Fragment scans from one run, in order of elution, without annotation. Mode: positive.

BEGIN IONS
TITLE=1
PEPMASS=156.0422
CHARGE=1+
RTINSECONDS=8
72.937 10
73.938 6
74.097 15
90.948 4
113.964 11
114.965 9
115.964 2
130.063 11
131.974 5
132.959 5
132.976 4
156.042 100
END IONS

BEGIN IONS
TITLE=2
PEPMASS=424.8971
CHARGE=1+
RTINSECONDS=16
90.977 100
220.935 71
288.922 42
372.108 3
END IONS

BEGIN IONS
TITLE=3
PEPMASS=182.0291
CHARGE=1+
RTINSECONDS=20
80.945 3
116.966 14
130.982 17
144.998 9
156.997 7
159.013 100
END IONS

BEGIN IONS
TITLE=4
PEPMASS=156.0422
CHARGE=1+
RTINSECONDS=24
72.937 8
73.938 4
74.097 14
90.948 4
113.964 8
114.965 8
115.964 3
130.063 8
130.982 4
131.974 5
132.959 4
132.978 12
150.968 2
156.042 100
END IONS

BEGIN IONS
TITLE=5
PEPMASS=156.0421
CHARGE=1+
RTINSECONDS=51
72.937 10
73.938 3
74.097 16
90.948 3
91.948 3
96.938 3
113.964 6
114.965 9
115.964 2
130.063 12
131.974 3
132.959 2
132.976 4
148.061 2
156.042 100
END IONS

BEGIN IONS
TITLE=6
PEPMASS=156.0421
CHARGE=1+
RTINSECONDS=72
51.929 2
51.956 2
72.937 5
73.938 2
74.097 15
90.948 4
91.948 2
98.970 2
113.963 7
114.965 6
115.964 3
125.003 2
130.063 13
131.974 3
132.977 4
140.998 2
156.042 100
END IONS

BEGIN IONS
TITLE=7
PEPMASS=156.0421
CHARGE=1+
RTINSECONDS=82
72.937 8
73.938 4
74.097 14
90.948 5
113.964 11
114.965 8
130.063 12
131.974 3
132.959 2
156.042 100
END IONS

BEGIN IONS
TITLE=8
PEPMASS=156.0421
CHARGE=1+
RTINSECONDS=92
72.937 8
73.938 3
74.097 13
113.964 7
114.965 6
130.063 13
131.974 4
132.975 5
135.891 2
156.042 100
END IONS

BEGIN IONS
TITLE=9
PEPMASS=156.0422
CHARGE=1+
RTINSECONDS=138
72.938 10
73.938 5
74.097 16
84.117 3
90.948 4
113.964 13
114.966 9
115.964 4
126.154 2
130.063 10
131.975 4
132.975 6
156.042 100
END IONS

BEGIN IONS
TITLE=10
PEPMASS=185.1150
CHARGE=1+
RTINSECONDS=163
84.039 3
84.960 78
102.970 18
120.981 6
125.987 3
134.012 3
143.997 15
162.007 21
185.115 100
END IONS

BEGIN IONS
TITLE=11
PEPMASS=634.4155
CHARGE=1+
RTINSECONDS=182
65.915 6
83.049 100
228.940 7
289.301 12
300.335 7
302.669 7
359.191 8
407.114 7
407.682 7
438.460 7
476.322 22
523.241 8
END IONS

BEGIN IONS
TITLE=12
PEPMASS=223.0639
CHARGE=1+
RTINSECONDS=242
50.122 20
55.147 20
60.132 20
73.458 19
117.819 22
178.732 26
199.996 35
223.064 100
END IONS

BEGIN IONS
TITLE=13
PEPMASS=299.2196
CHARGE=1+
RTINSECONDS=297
74.930 5
88.096 6
142.953 6
155.808 6
299.219 100
END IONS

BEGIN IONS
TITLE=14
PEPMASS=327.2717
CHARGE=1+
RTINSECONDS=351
52.979 3
61.049 3
77.006 17
89.060 7
95.016 100
114.019 4
125.004 4
125.914 4
218.762 4
224.789 5
310.310 11
327.270 23
END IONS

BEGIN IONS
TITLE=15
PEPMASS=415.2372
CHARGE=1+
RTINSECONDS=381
119.085 100
173.790 4
313.205 40
331.216 17
END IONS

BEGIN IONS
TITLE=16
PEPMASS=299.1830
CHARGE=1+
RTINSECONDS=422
57.988 5
57.991 6
252.130 7
253.179 13
299.183 100
END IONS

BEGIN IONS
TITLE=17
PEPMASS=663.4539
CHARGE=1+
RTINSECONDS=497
57.070 25
244.838 7
327.077 33
383.140 52
439.202 79
495.265 100
499.973 8
551.328 57
607.393 25
END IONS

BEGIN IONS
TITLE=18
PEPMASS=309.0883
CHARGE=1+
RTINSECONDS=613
121.966 4
138.992 4
186.993 3
210.008 3
227.035 13
228.019 12
229.014 11
251.035 4
268.062 100
309.088 9
END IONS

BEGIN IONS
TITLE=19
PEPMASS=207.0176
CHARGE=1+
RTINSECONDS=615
115.964 100
116.972 6
133.974 34
156.991 4
165.991 8
184.001 13
END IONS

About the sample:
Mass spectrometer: Q Exactive
Study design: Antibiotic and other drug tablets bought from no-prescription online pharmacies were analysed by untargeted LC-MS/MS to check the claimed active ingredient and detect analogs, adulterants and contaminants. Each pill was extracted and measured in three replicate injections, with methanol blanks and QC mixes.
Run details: extract: methanol-water (1:1); method: C18 reverse phase, positive ESI, Q Exactive; drug class: macrolide; material: drug tablet or capsule
Title: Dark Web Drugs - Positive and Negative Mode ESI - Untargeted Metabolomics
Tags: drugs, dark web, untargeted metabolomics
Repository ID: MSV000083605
